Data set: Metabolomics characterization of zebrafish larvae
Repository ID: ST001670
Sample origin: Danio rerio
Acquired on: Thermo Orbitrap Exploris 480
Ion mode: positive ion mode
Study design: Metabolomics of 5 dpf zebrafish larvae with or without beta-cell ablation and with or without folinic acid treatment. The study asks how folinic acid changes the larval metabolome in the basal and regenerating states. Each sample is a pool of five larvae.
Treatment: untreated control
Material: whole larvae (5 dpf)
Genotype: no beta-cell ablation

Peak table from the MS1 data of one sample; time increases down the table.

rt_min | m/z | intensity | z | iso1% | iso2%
1.90 | 656.368 | 1.5e5 | 1 | 33 | -
1.90 | 700.394 | 1.2e5 | 1 | 34 | -
1.90 | 576.411 | 1.1e5 | 1 | 32 | -
1.91 | 453.278 | 6.2e5 | 1 | 30 | -
1.91 | 429.373 | 4.5e5 | - | - | -
1.91 | 860.571 | 1.8e5 | 1 | 52 | 23
1.91 | 458.234 | 1.2e5 | 1 | 34 | -
1.91 | 620.437 | 1.1e5 | 1 | 36 | -
1.91 | 512.416 | 1.0e5 | 1 | 30 | -
1.91 | 438.266 | 1.0e5 | - | - | -
1.91 | 664.462 | 7.7e4 | 1 | 49 | -
1.91 | 311.237 | 7.6e4 | - | - | -
1.91 | 364.142 | 7.0e4 | - | - | -
1.91 | 592.373 | 6.7e4 | 1 | 29 | -
1.91 | 556.442 | 6.5e4 | - | - | -
1.92 | 414.268 | 6.8e5 | 1 | 26 | -
1.92 | 427.263 | 3.7e5 | 1 | 24 | -
1.92 | 744.420 | 9.9e4 | 1 | 33 | -
1.92 | 420.315 | 9.3e4 | 1 | 29 | -
1.92 | 432.219 | 9.0e4 | 1 | 29 | -
1.92 | 431.294 | 7.3e4 | - | - | -
1.92 | 378.267 | 6.6e4 | - | - | -
1.94 | 360.221 | 4.0e5 | 1 | 18 | -
1.94 | 362.236 | 3.5e5 | - | - | -
1.94 | 364.252 | 2.3e5 | 1 | 20 | -
1.94 | 384.220 | 2.2e5 | 1 | 23 | -
1.94 | 382.205 | 2.2e5 | 1 | 22 | -
1.94 | 350.236 | 2.1e5 | 1 | 19 | -
1.94 | 388.252 | 2.0e5 | 1 | 25 | -
1.94 | 412.252 | 1.7e5 | 1 | 28 | -
1.94 | 526.320 | 1.4e5 | 1 | 28 | -
1.94 | 390.268 | 1.2e5 | 1 | 26 | -
1.94 | 380.189 | 1.2e5 | 1 | 28 | -
1.94 | 386.236 | 1.0e5 | - | - | -
1.94 | 812.571 | 8.3e4 | 1 | 53 | -
1.94 | 434.293 | 7.0e4 | - | - | -
1.94 | 396.184 | 6.8e4 | - | - | -
1.95 | 346.205 | 6.0e5 | 1 | 16 | 3
1.95 | 336.221 | 4.6e5 | 1 | 16 | 5
1.95 | 348.220 | 3.7e5 | 1 | 17 | -
1.95 | 358.205 | 2.9e5 | 1 | 22 | -
1.95 | 524.306 | 1.3e5 | 1 | 47 | -
1.95 | 394.168 | 1.2e5 | 1 | 29 | -
1.95 | 420.278 | 1.0e5 | - | - | -
1.95 | 373.215 | 9.5e4 | 1 | 24 | -
1.95 | 378.172 | 9.1e4 | - | - | -
1.95 | 325.201 | 8.4e4 | - | - | -
1.95 | 270.106 | 6.8e4 | - | - | -
1.96 | 332.189 | 6.3e5 | 1 | 18 | 4
1.96 | 224.092 | 3.3e5 | 1 | 11 | -
1.97 | 322.205 | 4.4e5 | 1 | 16 | -
1.97 | 318.173 | 1.6e5 | - | - | -
1.97 | 368.153 | 9.0e4 | - | - | -
1.97 | 451.314 | 7.8e4 | 2 | 44 | -
1.97 | 418.299 | 7.5e4 | - | - | -
1.98 | 330.173 | 5.4e5 | 1 | 20 | -
1.98 | 434.236 | 2.4e5 | 1 | 27 | -
1.98 | 406.262 | 1.6e5 | 1 | 23 | -
1.98 | 867.517 | 1.4e5 | 1 | 54 | 20
1.98 | 849.506 | 1.3e5 | 1 | 66 | -
1.98 | 342.137 | 1.2e5 | - | - | -
1.98 | 454.262 | 9.6e4 | - | - | -
1.98 | 342.192 | 8.7e4 | - | - | -
1.98 | 452.247 | 8.4e4 | - | - | -
1.98 | 460.237 | 7.8e4 | - | - | -
1.98 | 889.499 | 6.6e4 | 1 | 50 | -
2.00 | 308.189 | 4.6e5 | 1 | 16 | 5
2.00 | 306.173 | 4.3e5 | 1 | 19 | 7
2.00 | 351.076 | 3.9e5 | 1 | 15 | -
2.00 | 456.242 | 3.4e5 | 1 | 25 | -
2.00 | 454.226 | 2.6e5 | 1 | 43 | -
2.00 | 426.231 | 2.5e5 | 1 | 23 | -
2.00 | 788.571 | 2.3e5 | 1 | 50 | 16
2.00 | 492.312 | 2.2e5 | 1 | 38 | -
2.00 | 392.247 | 1.5e5 | - | - | -
2.00 | 328.157 | 1.3e5 | 1 | 21 | -
2.00 | 271.119 | 1.0e5 | - | - | -
2.00 | 344.153 | 9.8e4 | - | - | -
2.00 | 404.247 | 6.8e4 | - | - | -
2.01 | 814.586 | 1.6e5 | 1 | 47 | -
2.01 | 304.158 | 1.6e5 | - | - | -
2.01 | 363.159 | 8.2e4 | 1 | 26 | -
2.01 | 380.116 | 6.7e4 | - | - | -
2.01 | 473.268 | 6.7e4 | - | - | -
2.02 | 408.221 | 2.4e5 | 1 | 25 | -
2.02 | 358.186 | 1.7e5 | 1 | 31 | -
2.02 | 454.389 | 1.6e5 | 1 | 34 | -
2.02 | 401.342 | 1.4e5 | 1 | 32 | -
2.02 | 381.170 | 1.4e5 | 1 | 32 | -
2.02 | 428.247 | 9.6e4 | 1 | 22 | -
2.02 | 408.278 | 8.4e4 | - | - | -
2.02 | 349.143 | 7.9e4 | - | - | -
2.02 | 532.330 | 7.3e4 | 1 | 36 | -
2.02 | 202.073 | 6.9e4 | - | - | -
2.02 | 362.142 | 6.9e4 | - | - | -
2.03 | 282.137 | 4.2e5 | 1 | 13 | -
2.03 | 292.158 | 2.1e5 | 1 | 14 | -
2.03 | 364.215 | 2.0e5 | 1 | 18 | -
2.03 | 400.215 | 1.0e5 | - | - | -
2.04 | 294.173 | 3.0e5 | 1 | 11 | -
